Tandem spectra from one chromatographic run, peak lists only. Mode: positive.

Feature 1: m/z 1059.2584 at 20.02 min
S (over 33%): m/z 355.0021 563.0297 564.0336 565.0660 1025.0183
M (8 to 33%): m/z 356.0659 357.0069 429.0148 430.9846 639.0509 653.2107 655.0057 729.0921 786.0349 786.9501 802.9731 1023.6567 1042.5646

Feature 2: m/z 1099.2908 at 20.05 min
S (over 33%): m/z 969.9962 1013.9365 1014.7382 1038.3329 1042.4188 1080.9261 1081.6093
M (8 to 33%): m/z 293.2381 633.3193 810.8250 949.4512 959.6608 962.1754 962.9604 1029.4574 1039.2469 1054.1921 1082.9657

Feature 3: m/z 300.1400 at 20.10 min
S (over 33%): m/z 254.1956 282.2457 283.2057
M (8 to 33%): m/z 114.1487 136.9727 168.0952 199.0887 212.1379 240.0901 257.1987 265.1822 266.0615 272.2558
W (up to 8%): m/z 123.8953 159.1691 206.9647 226.2285 245.1901

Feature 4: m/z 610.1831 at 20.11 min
S (over 33%): m/z 355.0702
M (8 to 33%): m/z 149.0450 221.0846 239.0953 266.9993 281.0515 285.0100 299.0620 400.9849 415.0373
W (up to 8%): m/z 418.9953

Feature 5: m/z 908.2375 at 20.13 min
S (over 33%): m/z 281.0510 285.0093 341.0181 355.0695
M (8 to 33%): m/z 149.0445 223.0633 225.0428 266.9984 299.0616 359.0287 429.0887
W (up to 8%): m/z 207.0320 371.1027

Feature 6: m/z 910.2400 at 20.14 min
S (over 33%): m/z 281.0511 285.0105 341.0176 355.0698 356.0709 357.0681 359.0289 910.2499
M (8 to 33%): m/z 149.0443 223.0630 225.0435 266.9993 282.0512 299.0611 342.0179 343.0155 360.0280 361.0280

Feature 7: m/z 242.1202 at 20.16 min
S (over 33%): m/z 182.0149 224.1418
M (8 to 33%): m/z 169.8658 181.1821 193.9458 207.0323 223.1949 225.0784
W (up to 8%): m/z 97.1105 114.0910 115.0799 128.0794 129.9883 137.1031 155.0920 177.1023 196.1362 199.1636

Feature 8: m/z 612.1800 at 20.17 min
S (over 33%): m/z 221.0842 355.0698 356.0703 357.0674
M (8 to 33%): m/z 149.0448 222.0850 223.0806 239.0950 266.9987 281.0510 283.0482 285.0095 286.0096 287.0066 299.0616 301.0587 402.9821 417.0340

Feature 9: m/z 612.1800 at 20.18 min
S (over 33%): m/z 355.0965 356.1091 357.1012
W (up to 8%): m/z 221.1219 281.0960 373.1163 579.1043

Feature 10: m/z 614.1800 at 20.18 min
S (over 33%): m/z 357.0676 358.0678 359.0655
M (8 to 33%): m/z 149.0448 151.0415 221.0843 222.0848 223.0807 268.9966 283.0482 285.0097 287.0066 301.0590 355.0702 356.0703 402.9822 403.9823 404.9798

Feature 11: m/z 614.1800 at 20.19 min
S (over 33%): m/z 357.1156 358.1181 359.0950
M (8 to 33%): m/z 355.0914 356.1245
W (up to 8%): m/z 283.0988 373.2191 581.2171

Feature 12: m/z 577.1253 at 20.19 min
S (over 33%): m/z 149.0448 221.0840 281.0512 299.0609 355.0698 400.9844
M (8 to 33%): m/z 147.0657 225.0443 239.0944 266.9992 285.0098 326.9677 344.9769 415.0358 418.9951
W (up to 8%): m/z 167.0550 205.2637 489.0551

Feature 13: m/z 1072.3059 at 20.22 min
S (over 33%): m/z 355.0608 429.0523 503.0295 1037.0610
M (8 to 33%): m/z 266.9614 281.0686 341.0260 371.0769 445.0809 577.1473 1035.8180
W (up to 8%): m/z 285.0797 299.0811 325.0193 359.0231 519.0822 1021.1674

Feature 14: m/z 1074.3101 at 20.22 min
S (over 33%): m/z 355.0761 356.1573 429.1566 1038.6923 1039.3472
M (8 to 33%): m/z 281.1409 341.0844 343.2230 357.1866 371.1573 372.2622 430.1413 431.1332 445.1339 447.1156 503.2409 504.2770 505.1777

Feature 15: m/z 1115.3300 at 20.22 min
S (over 33%): m/z 402.0881 488.8905 671.2155
M (8 to 33%): m/z 279.0438 350.2132 1001.3654 1075.9575

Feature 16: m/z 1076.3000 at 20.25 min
S (over 33%): m/z 1041.2550
M (8 to 33%): m/z 281.0788 283.0948 343.0400 355.0217 356.1639 357.0879 358.1394 372.1454 373.1248 429.1223 430.1246 431.0312 447.1641 504.2918 505.1117 507.0964 1040.5151

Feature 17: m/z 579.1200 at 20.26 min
S (over 33%): m/z 221.0539 221.9762 223.0670 283.0002 301.1476 355.0474 356.0842 356.9942 417.0211 491.0225
M (8 to 33%): m/z 239.1296 280.9832 489.0367 490.0115 519.4232 520.3729 544.5024 571.5198

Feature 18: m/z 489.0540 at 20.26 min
S (over 33%): m/z 400.9842
M (8 to 33%): m/z 149.0448 418.9947
W (up to 8%): m/z 147.0661

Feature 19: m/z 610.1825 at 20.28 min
S (over 33%): m/z 355.0697
M (8 to 33%): m/z 149.0448 221.0843 239.0950 266.9988 281.0511 285.0096 299.0615 400.9840 415.0370
W (up to 8%): m/z 418.9948

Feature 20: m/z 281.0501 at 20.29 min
S (over 33%): m/z 207.1489 263.1580
M (8 to 33%): m/z 104.9190 125.1213 137.0902 149.9883 150.9371 206.2280 221.8143 235.0991
W (up to 8%): m/z 165.1254 194.0010 222.9350

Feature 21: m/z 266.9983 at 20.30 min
S (over 33%): m/z 123.1293 169.1318 176.1811 191.0418 209.1215 231.2084 239.1778 249.2000
M (8 to 33%): m/z 109.0108 135.0682 138.9769 142.9580 153.1216 179.9410 221.1764 223.0906 225.2445 250.9425

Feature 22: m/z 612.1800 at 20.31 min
S (over 33%): m/z 355.0697 356.0701 357.0674
M (8 to 33%): m/z 149.0447 221.0843 222.0848 223.0808 239.0950 266.9982 281.0509 283.0479 285.0097 286.0099 287.0065 299.0614 301.0591 402.9820 417.0347

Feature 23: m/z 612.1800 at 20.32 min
S (over 33%): m/z 355.0464 356.0908 357.0639
W (up to 8%): m/z 221.0465 281.1679 283.1383 373.0738 579.1729

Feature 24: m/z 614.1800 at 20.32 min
S (over 33%): m/z 357.0674 358.0679 359.0651
M (8 to 33%): m/z 149.0447 151.0415 221.0842 222.0849 223.0804 268.9955 283.0480 285.0096 287.0064 301.0587 355.0699 356.0702 402.9818 404.9788 419.0320

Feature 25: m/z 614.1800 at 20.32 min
S (over 33%): m/z 357.0498 358.0695 359.0618
M (8 to 33%): m/z 355.0843 356.0974 581.1846
W (up to 8%): m/z 223.0149 283.1213 597.0963

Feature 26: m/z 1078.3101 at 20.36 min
S (over 33%): m/z 1042.9484
M (8 to 33%): m/z 282.9017 357.0567

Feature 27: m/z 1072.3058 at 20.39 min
S (over 33%): m/z 355.0725 428.9806 503.0673 1036.5514 1037.2413
M (8 to 33%): m/z 267.0003 281.1752 284.9193 299.1287 341.0406 371.1066 445.1053 519.1452 577.0673 1021.1965
W (up to 8%): m/z 325.0280

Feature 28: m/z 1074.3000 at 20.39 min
S (over 33%): m/z 340.9785 355.0572 357.0446 428.8584 431.0367 503.1042 1039.1801
M (8 to 33%): m/z 266.9608 281.0036 324.9637 342.9470 356.0223 371.0815 372.9269 429.9643 445.1424 505.0540 1037.8610

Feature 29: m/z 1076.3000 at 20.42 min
S (over 33%): m/z 1040.9966
M (8 to 33%): m/z 281.0423 281.9740 355.0828 355.9574 357.0469 429.0917 431.0281 503.0347 505.0222 507.0287 578.9927 1028.6902 1067.1509
W (up to 8%): m/z 283.1117 340.9979 432.0104 447.1419

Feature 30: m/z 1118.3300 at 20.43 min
S (over 33%): m/z 325.0199 355.2444 871.1697 1032.9697 1070.5081 1091.3650 1099.9023
M (8 to 33%): m/z 340.9456 381.1460 412.2440 429.2875 509.1668 544.4178 879.8447 919.0674 985.5967 1036.5994 1101.0557

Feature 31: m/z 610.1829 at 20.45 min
S (over 33%): m/z 355.0700
M (8 to 33%): m/z 149.0449 221.0844 239.0951 266.9990 281.0513 285.0097 299.0618 400.9845 415.0369
W (up to 8%): m/z 418.9948

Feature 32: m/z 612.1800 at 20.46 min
S (over 33%): m/z 221.0841 355.0695 356.0703 357.0673
M (8 to 33%): m/z 149.0447 222.0847 223.0807 239.0950 266.9990 281.0509 283.0480 285.0097 287.0065 299.0616 301.0591 402.9823 417.0349
W (up to 8%): m/z 286.0107

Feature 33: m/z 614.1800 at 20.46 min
S (over 33%): m/z 357.0674 358.0680 359.0652
M (8 to 33%): m/z 149.0449 151.0412 221.0843 222.0857 223.0808 268.9966 281.0513 283.0480 287.0063 301.0582 355.0706 356.0706 402.9814 404.9806 419.0324

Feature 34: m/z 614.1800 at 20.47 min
S (over 33%): m/z 356.9852 357.9729 358.9521
M (8 to 33%): m/z 354.9874 356.0283 581.0607 597.2832
W (up to 8%): m/z 283.0882 373.0920 596.3591

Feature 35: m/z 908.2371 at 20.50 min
S (over 33%): m/z 281.0511 341.0175 355.0698
M (8 to 33%): m/z 149.0448 223.0637 225.0428 266.9988 285.0096 299.0615 359.0286 429.0885
W (up to 8%): m/z 207.0322 371.1019

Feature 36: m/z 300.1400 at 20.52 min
S (over 33%): m/z 282.2047 283.1714
M (8 to 33%): m/z 123.0859 123.9813 148.9395 168.1372 172.0699 194.1831 202.0990 206.8823 241.2298 255.0364 265.1696 277.0063 281.3307
W (up to 8%): m/z 171.1021 201.0606 264.0926

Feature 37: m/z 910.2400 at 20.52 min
S (over 33%): m/z 281.0511 285.0093 299.0611 341.0166 355.0694 356.0696 357.0670
M (8 to 33%): m/z 149.0448 223.0638 225.0432 266.9988 283.0484 287.0058 342.0171 343.0160 359.0279 360.0288 361.0257

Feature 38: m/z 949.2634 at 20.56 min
S (over 33%): m/z 931.5827 932.5814
M (8 to 33%): m/z 888.6208 889.7901 913.3978 930.7506
W (up to 8%): m/z 309.0477 337.0651 459.3056 547.4047 679.4598 730.7267 864.3644 887.6550 890.7334 903.7375 907.7018 940.9570

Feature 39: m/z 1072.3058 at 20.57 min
S (over 33%): m/z 355.1287 356.1035 429.0357 503.1280 1037.4510 1038.1395 1054.8164
M (8 to 33%): m/z 280.9843 340.8807 341.9852 430.0273 446.1728 504.0842 612.4545 816.5640 986.6147 987.9186 1055.9138

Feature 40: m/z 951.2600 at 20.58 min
S (over 33%): m/z 355.9971 866.0742 894.0831 915.5329 932.0803 933.0023 933.7394 934.5400
M (8 to 33%): m/z 563.9828 672.3926 813.7865 814.9263 849.4718 861.4066 866.7998 890.6440 906.8318 938.7034

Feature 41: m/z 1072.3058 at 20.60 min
S (over 33%): m/z 280.9605 340.9810 354.9415 370.9585 429.0007 502.9536 987.3851 1021.0210 1036.3558 1037.2980 1053.5535 1054.5377
M (8 to 33%): m/z 519.1318 577.0412 713.6942 1009.4598 1011.4108 1055.4165

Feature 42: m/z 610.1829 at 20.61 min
S (over 33%): m/z 355.0699
M (8 to 33%): m/z 149.0449 221.0844 239.0951 266.9989 281.0511 285.0097 299.0617 400.9844 415.0369
W (up to 8%): m/z 418.9949

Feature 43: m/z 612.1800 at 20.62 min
S (over 33%): m/z 221.0844 355.0698 356.0704 357.0674
M (8 to 33%): m/z 149.0448 222.0845 223.0807 239.0948 281.0512 283.0480 285.0096 286.0096 287.0064 299.0614 301.0586 402.9822 417.0345
W (up to 8%): m/z 266.9986

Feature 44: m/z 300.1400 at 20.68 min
S (over 33%): m/z 282.0795 283.1062
M (8 to 33%): m/z 95.0342 106.0202 126.0917 151.1786 154.1371 170.9213 198.1227 199.0010 238.1413 264.3234 265.2697 272.3388
W (up to 8%): m/z 99.0094 194.0617 256.1851 284.0915

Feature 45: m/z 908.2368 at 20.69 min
S (over 33%): m/z 281.0511 285.0096 341.0174 355.0698
M (8 to 33%): m/z 149.0448 223.0637 225.0429 266.9989 299.0615 359.0284 429.0882
W (up to 8%): m/z 207.0322 371.1010

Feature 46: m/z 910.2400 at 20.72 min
S (over 33%): m/z 281.0509 285.0098 299.0616 355.0699 356.0696 357.0674
M (8 to 33%): m/z 149.0445 223.0638 225.0432 266.9993 282.0519 283.0475 287.0069 341.0175 342.0186 343.0154 359.0280 361.0249

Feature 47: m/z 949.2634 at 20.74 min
S (over 33%): m/z 930.9534 931.6221 932.6080
M (8 to 33%): m/z 353.2572 441.3462 585.3995 674.5580 770.7383 819.6049 843.4278 861.7459 864.0721 881.3978 882.8877 889.8356 891.6352 913.6224 923.3558

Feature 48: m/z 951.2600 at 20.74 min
S (over 33%): m/z 915.5861 932.7975 933.6772
M (8 to 33%): m/z 285.0835 617.0789 699.4827 745.3699 819.7958 858.6894 863.0969 863.8982 865.9822 891.1241 892.5645 893.8297 910.3555 913.7620 914.9487

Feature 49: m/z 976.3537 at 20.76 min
S (over 33%): m/z 791.3840 891.3435 916.2382 958.5403 959.7106 966.1353
M (8 to 33%): m/z 354.9943 726.4347 755.6492 814.7269 816.6780 857.8710 860.7158 914.2283 919.8923 922.2703 944.8491 945.9568

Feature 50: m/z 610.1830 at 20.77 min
S (over 33%): m/z 355.0701
M (8 to 33%): m/z 149.0449 221.0845 239.0952 266.9990 281.0513 285.0099 299.0620 400.9847 415.0370
W (up to 8%): m/z 344.9768 418.9950

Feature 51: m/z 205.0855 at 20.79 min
S (over 33%): m/z 205.0859
M (8 to 33%): m/z 104.0702 163.9679
W (up to 8%): m/z 115.9033 154.0966 159.1170 179.8994 186.2321 187.1447

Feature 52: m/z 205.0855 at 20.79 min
S (over 33%): m/z 148.9232 163.9030
M (8 to 33%): m/z 104.0670 187.1086
W (up to 8%): m/z 104.9991 120.9751 162.9965 188.0941

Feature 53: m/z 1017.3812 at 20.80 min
S (over 33%): m/z 371.1072 891.6077 901.3036 957.5010 958.9623 959.8036 999.6807
M (8 to 33%): m/z 311.2290 732.5777 787.5547 814.5706 829.7548 842.8308 849.5544 932.2824 943.7432 950.7738 998.8650

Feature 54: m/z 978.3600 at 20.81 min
S (over 33%): m/z 588.2388 696.7429 842.2952 847.2590 893.4292 917.2888 959.9868 960.7868
M (8 to 33%): m/z 475.3991 513.0888 670.8575 690.6959 705.3442 722.4362 812.4953 885.6810 918.7537 933.6827

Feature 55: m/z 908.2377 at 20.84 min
S (over 33%): m/z 281.0511 285.0096 341.0176 355.0699
M (8 to 33%): m/z 149.0447 223.0637 225.0427 266.9990 299.0614 359.0286 429.0886
W (up to 8%): m/z 207.0324 371.1002

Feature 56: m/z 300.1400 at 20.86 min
S (over 33%): m/z 240.1213 258.0183 282.1340 283.1586 300.1430
M (8 to 33%): m/z 168.0904 191.1273 193.1136 199.0033 202.1271 210.9925 212.2498 237.0538 254.1068 257.0995 265.1964 272.1823 281.3453

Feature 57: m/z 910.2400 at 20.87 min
S (over 33%): m/z 281.0509 285.0094 299.0606 341.0183 355.0696 356.0702 357.0673
M (8 to 33%): m/z 223.0641 225.0444 266.9991 282.0511 283.0486 286.0107 301.0583 342.0175 343.0156 359.0284 361.0252

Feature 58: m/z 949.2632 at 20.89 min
S (over 33%): m/z 931.6590 932.7183
M (8 to 33%): m/z 888.9016 889.6725 891.6345 913.6838 930.8090
W (up to 8%): m/z 341.2956 415.3338 719.5390 805.6393 806.6349 833.4117 843.7416 863.7628 864.4877 905.0641 914.5358

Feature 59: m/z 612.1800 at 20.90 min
S (over 33%): m/z 355.0698 356.0703 357.0674
M (8 to 33%): m/z 149.0446 221.0842 223.0806 239.0948 281.0513 283.0485 299.0615 402.9824 417.0340
W (up to 8%): m/z 222.0846 282.0512 285.0095 287.0074 301.0587 491.0533

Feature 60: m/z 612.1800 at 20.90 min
S (over 33%): m/z 355.0495 356.0738 357.0682
M (8 to 33%): m/z 579.1047
W (up to 8%): m/z 283.0786 373.0934 595.2213

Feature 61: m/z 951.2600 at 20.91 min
S (over 33%): m/z 915.0032 932.6473 933.6526 934.3328
M (8 to 33%): m/z 419.1674 445.2901 615.4130 797.5452 808.0891 845.5584 858.4954 865.7640 877.1871 882.9431 889.9089 891.7010 905.2253 915.9529

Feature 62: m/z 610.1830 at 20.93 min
S (over 33%): m/z 355.0699
M (8 to 33%): m/z 149.0448 221.0844 239.0951 266.9989 281.0512 285.0098 299.0618 400.9845 415.0369
W (up to 8%): m/z 418.9951

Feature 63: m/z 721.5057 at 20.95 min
S (over 33%): m/z 636.4538 661.4642 663.4382 702.4518 703.5978 704.5952
M (8 to 33%): m/z 372.2927 449.5034 475.3486 551.3599 563.3896 577.8472 601.2338 637.1641 675.5465 685.6207 694.6605 712.5105

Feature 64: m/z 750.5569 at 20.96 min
S (over 33%): m/z 663.5270
M (8 to 33%): m/z 662.8326 665.9514 691.9117 715.7176 731.8206 732.6728 733.7004
W (up to 8%): m/z 367.9556 576.5293 581.1639 582.3152 607.4452 664.7737 689.5447 690.4728 692.9493 714.7871

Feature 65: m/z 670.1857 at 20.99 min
S (over 33%): m/z 221.0843 341.0175 355.0698 359.0284 429.0883
M (8 to 33%): m/z 149.0448 225.0428 239.0950 266.9990 281.0510 285.0097 299.0616 400.9843
W (up to 8%): m/z 147.0656 207.0321 418.9938 475.0031

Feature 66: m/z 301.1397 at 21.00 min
S (over 33%): m/z 240.2888
M (8 to 33%): m/z 97.0357 101.0626 114.0873 115.0535 153.0769 159.1553 171.0152 176.9879 197.1073 241.0120 245.2430 283.2399 284.2240
W (up to 8%): m/z 99.0934 122.9327 145.0238 165.0307

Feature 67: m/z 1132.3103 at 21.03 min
S (over 33%): m/z 340.9313 354.9336 356.0713 429.0441 430.0445 1096.0890
M (8 to 33%): m/z 266.9001 281.0515 325.9611 341.9723 371.0638 415.0417 445.1075 502.9794 504.0344 578.0945 654.0674 1098.2174

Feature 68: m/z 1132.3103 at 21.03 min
S (over 33%): m/z 281.0399 341.0075 354.9949 429.1002
M (8 to 33%): m/z 267.0092 325.0334 371.1277 401.0959 415.0834 445.0627 503.0587 577.0164 637.0409 653.0773 727.1336 1095.1661 1096.4348 1097.2111

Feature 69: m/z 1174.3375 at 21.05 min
S (over 33%): m/z 715.4478 979.5615 1039.4817 1059.3500 1090.3877 1091.0884 1101.5686 1108.1577 1116.9165 1156.8890 1171.5701
M (8 to 33%): m/z 512.0720 643.7090 718.7964 852.1384 943.0026

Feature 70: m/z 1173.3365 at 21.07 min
S (over 33%): m/z 408.1937 811.7786 842.0962 1002.6290 1028.1675 1043.9008 1064.4419 1096.0104 1157.2712
M (8 to 33%): m/z 336.1407 805.8168 1042.1678 1089.4236 1101.7935 1126.8501 1128.4847 1138.0702 1156.3558

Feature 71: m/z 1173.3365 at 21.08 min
S (over 33%): m/z 556.3466 819.7542 824.6959 844.8708 959.6387 994.7020 1000.6230 1009.6407 1020.6257 1030.0717 1037.3682 1077.1519 1115.6223 1131.6086 1136.4418 1137.7250 1151.1913 1155.2677

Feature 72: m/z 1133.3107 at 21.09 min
S (over 33%): m/z 341.0974 355.1385 357.1388 429.1753 430.2034 431.0371 503.2446 949.7844 1098.1860 1100.0919
M (8 to 33%): m/z 281.1271 356.1707 415.0358 639.2061 730.3739 874.8308 1047.7660 1117.3055

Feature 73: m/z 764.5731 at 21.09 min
S (over 33%): m/z 102.1274
W (up to 8%): m/z 746.4136

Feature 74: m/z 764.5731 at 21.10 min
S (over 33%): m/z 746.4152 747.4760
M (8 to 33%): m/z 704.2958 728.6846 729.4915 745.6372 748.4869
W (up to 8%): m/z 393.3744 491.4221 517.6296 575.3412 578.8867 633.0149 679.1633 706.4464 723.1351 728.0457 730.0973

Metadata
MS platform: LTQ Velos ETD
Run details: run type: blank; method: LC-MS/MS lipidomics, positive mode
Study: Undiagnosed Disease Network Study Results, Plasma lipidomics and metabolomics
